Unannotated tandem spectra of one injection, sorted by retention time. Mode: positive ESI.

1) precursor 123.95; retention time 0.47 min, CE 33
peaks <- data.frame(peak_mz = c(123.99, 106.78, 94.94, 67.87),
  relInt = c(52, 100, 2, 8))

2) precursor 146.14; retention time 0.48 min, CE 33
peaks <- data.frame(peak_mz = c(146.11, 129.01, 126.97, 111.98, 74.89, 71.89, 57.91),
  relInt = c(6, 100, 2, 13, 24, 46, 4))

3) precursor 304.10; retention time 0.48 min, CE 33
peaks <- data.frame(peak_mz = c(287.00, 286.35, 285.58, 199.05),
  relInt = c(100, 25, 5, 22))

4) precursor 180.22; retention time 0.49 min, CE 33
peaks <- data.frame(peak_mz = c(163.02, 162.05, 160.91, 152.00, 150.91, 134.99, 133.96, 133.00, 131.97, 123.00),
  relInt = c(100, 15, 8, 2, 3, 18, 96, 71, 8, 4))

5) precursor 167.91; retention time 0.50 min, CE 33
peaks <- data.frame(peak_mz = c(168.06, 158.14, 150.98, 149.85, 148.92, 140.98, 140.02, 139.11, 134.85, 125.03, 123.08, 122.08, 120.95, 83.95),
  relInt = c(4, 3, 81, 100, 48, 3, 24, 13, 6, 4, 7, 13, 38, 3))

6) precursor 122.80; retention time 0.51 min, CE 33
peaks <- data.frame(peak_mz = c(122.98, 104.75, 103.79),
  relInt = c(32, 100, 2))

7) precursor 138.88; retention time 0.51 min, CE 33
peaks <- data.frame(peak_mz = c(138.97, 129.49, 121.88, 120.79, 110.96, 109.89, 96.95, 94.97, 94.04, 92.81, 83.01, 68.90),
  relInt = c(18, 4, 2, 100, 3, 3, 2, 3, 2, 5, 2, 6))

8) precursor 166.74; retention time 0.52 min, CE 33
peaks <- data.frame(peak_mz = c(166.74, 148.81, 139.04, 138.04, 134.86, 123.01, 120.93),
  relInt = c(6, 100, 6, 3, 13, 3, 7))

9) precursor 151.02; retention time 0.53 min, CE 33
peaks <- data.frame(peak_mz = c(150.87, 132.74, 123.02),
  relInt = c(8, 100, 3))

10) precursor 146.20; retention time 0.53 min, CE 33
peaks <- data.frame(peak_mz = c(146.12, 128.97, 114.97, 112.04, 74.88, 71.89, 57.94),
  relInt = c(5, 100, 2, 14, 26, 47, 4))

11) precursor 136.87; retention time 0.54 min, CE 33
peaks <- data.frame(peak_mz = c(136.99, 118.79, 117.80, 115.84, 108.94, 107.95, 103.96, 102.94, 94.99, 92.98, 90.94, 89.90, 88.88, 81.00),
  relInt = c(100, 33, 60, 2, 12, 8, 3, 2, 3, 36, 9, 8, 8, 4))

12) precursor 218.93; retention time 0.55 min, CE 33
peaks <- data.frame(peak_mz = c(218.80, 200.83),
  relInt = c(49, 100))

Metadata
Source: Nicotiana tabacum
Strain: White Burley
Method: LC-MS positive ion mode, Thermo LTQ
Material: leaf
Study: M-CMV infected Nicotiana tabacum
